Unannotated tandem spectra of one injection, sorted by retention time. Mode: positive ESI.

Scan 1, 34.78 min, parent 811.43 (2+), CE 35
308.26 | 43 / 456.18 | 32 / 538.18 | 35 / 555.46 | 31 / 657.14 | 31 / 665.89 | 215 / 666.62 | 138 / 671.31 | 30 / 671.98 | 25 / 680.12 | 926 / 680.90 | 173 / 681.53 | 42 / 682.67 | 24 / 722.70 | 249 / 723.55 | 82 / 727.70 | 99 / 728.63 | 25 / 736.38 | 951 / 737.07 | 999 / 738.07 | 114 / 779.24 | 28 / 788.15 | 234 / 789.07 | 57 / 793.36 | 129 / 794.26 | 43 / 994.56 | 76 / 995.63 | 29 / 1065.47 | 125 / 1066.51 | 53 / 1067.49 | 24 / 1164.60 | 312 / 1165.62 | 183 / 1166.62 | 59 / 1221.58 | 125 / 1222.60 | 87 / 1223.63 | 30

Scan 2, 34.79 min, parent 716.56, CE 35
534.54 | 107 / 535.45 | 140 / 536.39 | 33 / 552.23 | 33 / 553.26 | 42 / 573.47 | 127 / 574.50 | 74 / 696.50 | 441 / 697.43 | 999 / 698.41 | 214

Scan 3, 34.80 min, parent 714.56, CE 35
516.60 | 21 / 534.38 | 173 / 552.07 | 21 / 573.46 | 62 / 696.35 | 999

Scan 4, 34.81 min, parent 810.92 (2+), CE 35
308.23 | 48 / 439.31 | 37 / 456.31 | 65 / 538.39 | 31 / 626.35 | 27 / 657.46 | 40 / 666.11 | 273 / 667.14 | 56 / 671.53 | 47 / 680.09 | 999 / 681.12 | 253 / 722.70 | 360 / 723.68 | 43 / 727.62 | 118 / 728.46 | 62 / 736.35 | 977 / 737.12 | 989 / 738.06 | 85 / 779.46 | 26 / 780.58 | 38 / 788.15 | 301 / 789.07 | 63 / 793.13 | 90 / 793.96 | 112 / 994.53 | 83 / 995.59 | 53 / 1065.45 | 129 / 1066.60 | 83 / 1067.69 | 29 / 1164.55 | 365 / 1165.54 | 192 / 1166.66 | 79 / 1221.62 | 137 / 1222.58 | 96 / 1223.53 | 29 / 1358.71 | 26

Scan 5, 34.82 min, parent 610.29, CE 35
192.25 | 36 / 195.06 | 191 / 224.24 | 28 / 236.24 | 65 / 365.21 | 125 / 366.35 | 57 / 368.28 | 108 / 395.56 | 21 / 397.27 | 999 / 398.30 | 247 / 399.40 | 28 / 434.38 | 26 / 436.24 | 145 / 437.38 | 33 / 448.31 | 999 / 449.32 | 275 / 450.32 | 64 / 577.36 | 220 / 578.30 | 86 / 591.35 | 34 / 592.35 | 36

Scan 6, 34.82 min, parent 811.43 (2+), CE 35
308.22 | 47 / 538.39 | 28 / 665.80 | 94 / 666.51 | 87 / 667.49 | 21 / 671.27 | 23 / 679.92 | 394 / 680.61 | 268 / 681.54 | 44 / 722.76 | 125 / 723.81 | 23 / 727.70 | 50 / 728.47 | 21 / 736.63 | 999 / 737.58 | 177 / 788.14 | 178 / 789.09 | 23 / 792.84 | 20 / 793.61 | 76 / 994.43 | 47 / 995.49 | 28 / 1065.57 | 69 / 1066.59 | 48 / 1067.54 | 22 / 1164.60 | 168 / 1165.70 | 108 / 1221.54 | 60 / 1222.54 | 51 / 1223.57 | 43

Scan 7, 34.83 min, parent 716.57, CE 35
534.41 | 122 / 535.39 | 151 / 536.36 | 30 / 552.10 | 32 / 553.26 | 29 / 573.45 | 170 / 574.44 | 73 / 575.51 | 21 / 696.54 | 728 / 697.44 | 999 / 698.40 | 253

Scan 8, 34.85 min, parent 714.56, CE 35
516.64 | 23 / 534.44 | 165 / 573.54 | 61 / 574.61 | 21 / 696.36 | 999

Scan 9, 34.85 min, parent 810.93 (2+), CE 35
308.33 | 42 / 421.27 | 38 / 439.33 | 28 / 538.44 | 23 / 627.34 | 25 / 666.10 | 282 / 666.90 | 64 / 667.51 | 26 / 671.17 | 25 / 680.10 | 856 / 681.02 | 217 / 722.67 | 335 / 723.70 | 38 / 727.33 | 20 / 728.06 | 110 / 736.37 | 956 / 737.10 | 999 / 738.08 | 82 / 780.56 | 23 / 788.25 | 258 / 792.78 | 51 / 793.65 | 75 / 994.58 | 57 / 995.56 | 44 / 1065.56 | 138 / 1066.61 | 88 / 1164.55 | 284 / 1165.59 | 207 / 1166.57 | 65 / 1221.63 | 136 / 1222.67 | 110 / 1223.56 | 33 / 1358.81 | 25

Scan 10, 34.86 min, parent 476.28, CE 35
335.32 | 999 / 336.30 | 164 / 458.27 | 34

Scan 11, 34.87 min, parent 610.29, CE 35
174.21 | 39 / 195.10 | 166 / 224.16 | 28 / 236.14 | 96 / 348.27 | 21 / 365.32 | 96 / 366.32 | 42 / 368.23 | 98 / 369.26 | 31 / 380.33 | 23 / 395.28 | 36 / 397.26 | 999 / 398.32 | 210 / 399.34 | 25 / 404.30 | 21 / 434.33 | 33 / 436.13 | 126 / 437.23 | 28 / 448.24 | 959 / 449.28 | 234 / 450.29 | 42 / 577.29 | 227 / 578.32 | 67 / 591.25 | 21 / 592.34 | 35

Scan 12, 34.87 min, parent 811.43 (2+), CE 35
308.22 | 24 / 421.32 | 31 / 665.81 | 103 / 666.61 | 92 / 680.07 | 545 / 681.18 | 111 / 722.60 | 178 / 723.69 | 32 / 727.89 | 77 / 736.62 | 999 / 737.61 | 229 / 788.10 | 156 / 789.12 | 27 / 793.29 | 84 / 994.55 | 48 / 1065.50 | 70 / 1066.55 | 32 / 1164.55 | 164 / 1165.54 | 119 / 1166.54 | 39 / 1221.60 | 90 / 1222.59 | 48

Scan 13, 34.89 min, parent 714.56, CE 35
516.65 | 22 / 534.40 | 151 / 573.48 | 62 / 574.53 | 24 / 696.39 | 999

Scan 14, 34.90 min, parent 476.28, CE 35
335.34 | 999 / 336.29 | 166 / 458.14 | 38

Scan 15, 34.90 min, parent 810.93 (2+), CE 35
290.42 | 24 / 308.34 | 48 / 421.30 | 25 / 439.23 | 30 / 657.96 | 36 / 665.09 | 25 / 666.10 | 283 / 667.07 | 71 / 668.05 | 26 / 671.04 | 30 / 680.08 | 999 / 680.91 | 208 / 681.52 | 102 / 722.74 | 282 / 723.55 | 68 / 727.25 | 35 / 727.86 | 51 / 728.51 | 37 / 736.32 | 820 / 737.18 | 947 / 738.57 | 26 / 788.07 | 257 / 789.35 | 52 / 792.89 | 52 / 793.81 | 79 / 794.53 | 29 / 994.49 | 53 / 995.46 | 25 / 1065.52 | 160 / 1066.50 | 85 / 1067.58 | 34 / 1164.53 | 340 / 1165.53 | 208 / 1166.65 | 76 / 1221.49 | 140 / 1222.70 | 111

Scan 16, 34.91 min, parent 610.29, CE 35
195.19 | 138 / 224.24 | 39 / 236.24 | 67 / 336.33 | 32 / 365.15 | 123 / 366.30 | 38 / 368.34 | 81 / 395.41 | 26 / 396.65 | 112 / 397.28 | 847 / 398.29 | 185 / 399.37 | 25 / 434.22 | 35 / 435.63 | 29 / 436.23 | 107 / 437.34 | 32 / 448.30 | 999 / 449.23 | 182 / 450.30 | 39 / 577.34 | 237 / 578.34 | 52 / 592.35 | 36

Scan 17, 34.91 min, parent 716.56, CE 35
534.43 | 111 / 535.38 | 134 / 536.47 | 24 / 552.09 | 28 / 553.01 | 37 / 573.49 | 146 / 574.51 | 70 / 696.44 | 436 / 697.43 | 999 / 698.48 | 203

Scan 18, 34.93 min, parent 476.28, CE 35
335.28 | 999 / 336.40 | 167 / 458.23 | 36

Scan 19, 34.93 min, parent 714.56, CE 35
516.58 | 21 / 534.57 | 142 / 552.30 | 27 / 573.53 | 57 / 696.35 | 999

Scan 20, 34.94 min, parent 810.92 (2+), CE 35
308.35 | 33 / 666.14 | 177 / 667.07 | 28 / 679.81 | 326 / 680.43 | 273 / 681.07 | 113 / 713.63 | 20 / 722.61 | 199 / 723.62 | 21 / 727.68 | 64 / 736.61 | 999 / 737.54 | 171 / 780.44 | 25 / 788.09 | 188 / 789.16 | 38 / 793.21 | 59 / 794.04 | 69 / 994.47 | 43 / 1065.53 | 77 / 1066.51 | 40 / 1164.53 | 203 / 1165.57 | 120 / 1166.59 | 42 / 1221.64 | 94 / 1222.63 | 61

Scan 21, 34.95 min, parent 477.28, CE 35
335.30 | 999 / 336.33 | 235 / 337.45 | 21 / 458.22 | 47

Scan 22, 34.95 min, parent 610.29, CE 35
174.18 | 36 / 192.21 | 22 / 195.12 | 174 / 196.04 | 30 / 236.16 | 96 / 336.40 | 20 / 365.27 | 124 / 366.32 | 52 / 368.31 | 116 / 369.22 | 20 / 381.28 | 23 / 395.37 | 30 / 397.26 | 991 / 398.30 | 245 / 399.27 | 32 / 404.23 | 21 / 434.29 | 24 / 436.26 | 148 / 437.27 | 42 / 448.28 | 999 / 449.31 | 261 / 450.28 | 54 / 577.37 | 228 / 578.37 | 80 / 579.38 | 21 / 592.40 | 29 / 593.37 | 23

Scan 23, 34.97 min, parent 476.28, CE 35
335.32 | 999 / 336.35 | 153 / 458.23 | 33

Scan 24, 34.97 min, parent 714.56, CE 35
516.50 | 31 / 534.39 | 162 / 552.14 | 23 / 573.51 | 72 / 574.55 | 25 / 696.40 | 999

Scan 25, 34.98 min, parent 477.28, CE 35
335.32 | 999 / 336.31 | 245 / 337.39 | 24 / 458.21 | 36

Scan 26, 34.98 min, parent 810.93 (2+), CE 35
308.21 | 39 / 421.21 | 23 / 538.45 | 21 / 665.88 | 136 / 666.67 | 143 / 671.22 | 31 / 680.05 | 642 / 681.05 | 136 / 722.69 | 150 / 723.63 | 42 / 727.69 | 53 / 728.55 | 39 / 736.60 | 999 / 737.55 | 238 / 787.90 | 108 / 788.66 | 85 / 789.55 | 27 / 793.16 | 87 / 794.23 | 32 / 994.49 | 51 / 995.53 | 39 / 1065.49 | 74 / 1066.57 | 63 / 1164.53 | 214 / 1165.62 | 137 / 1166.60 | 34 / 1221.67 | 98 / 1222.60 | 43 / 1223.65 | 23

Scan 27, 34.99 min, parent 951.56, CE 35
335.31 | 668 / 336.42 | 104 / 476.15 | 999 / 477.19 | 108

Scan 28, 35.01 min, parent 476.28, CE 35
335.35 | 999 / 336.41 | 165 / 458.19 | 35

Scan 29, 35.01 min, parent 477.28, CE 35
335.36 | 999 / 336.35 | 232 / 337.31 | 22 / 458.16 | 48

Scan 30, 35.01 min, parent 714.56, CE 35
516.52 | 28 / 534.38 | 169 / 552.16 | 22 / 573.45 | 68 / 574.45 | 21 / 696.40 | 999

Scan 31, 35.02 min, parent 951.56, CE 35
335.32 | 626 / 336.34 | 51 / 458.27 | 27 / 476.14 | 999 / 477.19 | 80

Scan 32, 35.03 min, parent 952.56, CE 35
335.29 | 559 / 336.36 | 103 / 476.17 | 999 / 477.26 | 160 / 478.20 | 20

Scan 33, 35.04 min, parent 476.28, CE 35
335.27 | 999 / 336.30 | 178 / 458.28 | 33

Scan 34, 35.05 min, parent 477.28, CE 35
335.29 | 999 / 336.32 | 218 / 458.24 | 36

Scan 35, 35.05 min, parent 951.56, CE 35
335.34 | 709 / 336.37 | 61 / 458.18 | 21 / 476.14 | 999 / 477.11 | 88

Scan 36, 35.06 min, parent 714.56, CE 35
516.52 | 24 / 534.39 | 157 / 552.07 | 29 / 573.45 | 72 / 574.54 | 24 / 696.38 | 999

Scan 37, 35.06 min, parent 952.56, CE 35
335.28 | 521 / 336.30 | 99 / 476.17 | 999 / 477.17 | 176

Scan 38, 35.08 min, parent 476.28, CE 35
335.32 | 999 / 336.32 | 185 / 458.25 | 41

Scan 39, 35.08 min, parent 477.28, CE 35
335.30 | 999 / 336.33 | 228 / 337.37 | 22 / 458.19 | 38

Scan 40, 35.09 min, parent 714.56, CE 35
516.58 | 27 / 534.40 | 152 / 551.86 | 23 / 573.49 | 76 / 574.56 | 31 / 696.38 | 999

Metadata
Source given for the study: Solanum melongena
Mass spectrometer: LTQ-FT (Thermo Fisher Scientific)
This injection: cultivar: Senryounigou; tissue: peel of fruit; organism: Solanum melongena
Title: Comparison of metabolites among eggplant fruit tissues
